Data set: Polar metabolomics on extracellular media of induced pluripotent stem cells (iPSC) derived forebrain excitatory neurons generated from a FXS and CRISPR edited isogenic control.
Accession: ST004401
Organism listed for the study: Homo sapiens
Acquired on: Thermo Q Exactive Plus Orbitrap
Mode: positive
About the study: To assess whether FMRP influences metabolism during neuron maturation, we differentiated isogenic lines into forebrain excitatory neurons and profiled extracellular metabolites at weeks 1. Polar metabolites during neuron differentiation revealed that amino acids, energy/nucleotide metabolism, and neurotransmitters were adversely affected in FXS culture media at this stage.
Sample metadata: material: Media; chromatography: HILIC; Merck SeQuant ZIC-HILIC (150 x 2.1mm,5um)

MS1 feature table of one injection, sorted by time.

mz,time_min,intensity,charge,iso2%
150.103,6.25,6.4e4,-,-
312.195,6.25,6.0e4,-,-
178.098,6.25,4.4e4,-,-
139.018,6.27,3.6e5,-,-
160.061,6.27,2.0e5,-,-
164.067,6.27,1.6e5,-,-
171.092,6.27,7.9e4,-,-
535.191,6.27,7.1e4,-,-
428.275,6.27,6.8e4,-,-
142.123,6.27,6.2e4,-,-
266.074,6.27,5.8e4,-,-
365.185,6.27,5.5e4,-,-
154.123,6.27,4.9e4,-,-
194.129,6.27,4.8e4,-,-
132.121,6.29,2.6e5,-,-
122.072,6.29,1.8e5,-,-
173.071,6.29,1.7e5,-,-
154.098,6.29,1.1e5,-,-
103.087,6.29,6.6e4,-,-
195.113,6.29,5.5e4,-,-
155.093,6.29,5.2e4,-,-
144.982,6.32,4.1e5,-,-
143.082,6.32,2.0e5,-,-
126.055,6.32,1.9e5,-,-
406.167,6.32,1.6e5,-,-
206.025,6.32,1.5e5,-,-
195.121,6.32,1.3e5,-,-
241.154,6.32,1.3e5,-,-
121.076,6.32,1.3e5,-,-
216.066,6.32,1.2e5,-,-
187.108,6.32,1.2e5,-,-
145.076,6.32,1.2e5,-,-
148.116,6.32,9.9e4,-,-
193.118,6.32,9.6e4,-,-
141.051,6.32,8.4e4,-,-
134.071,6.32,8.0e4,-,-
245.150,6.32,6.4e4,-,-
165.139,6.32,5.3e4,-,-
177.113,6.32,5.3e4,-,-
100.051,6.32,5.1e4,-,-
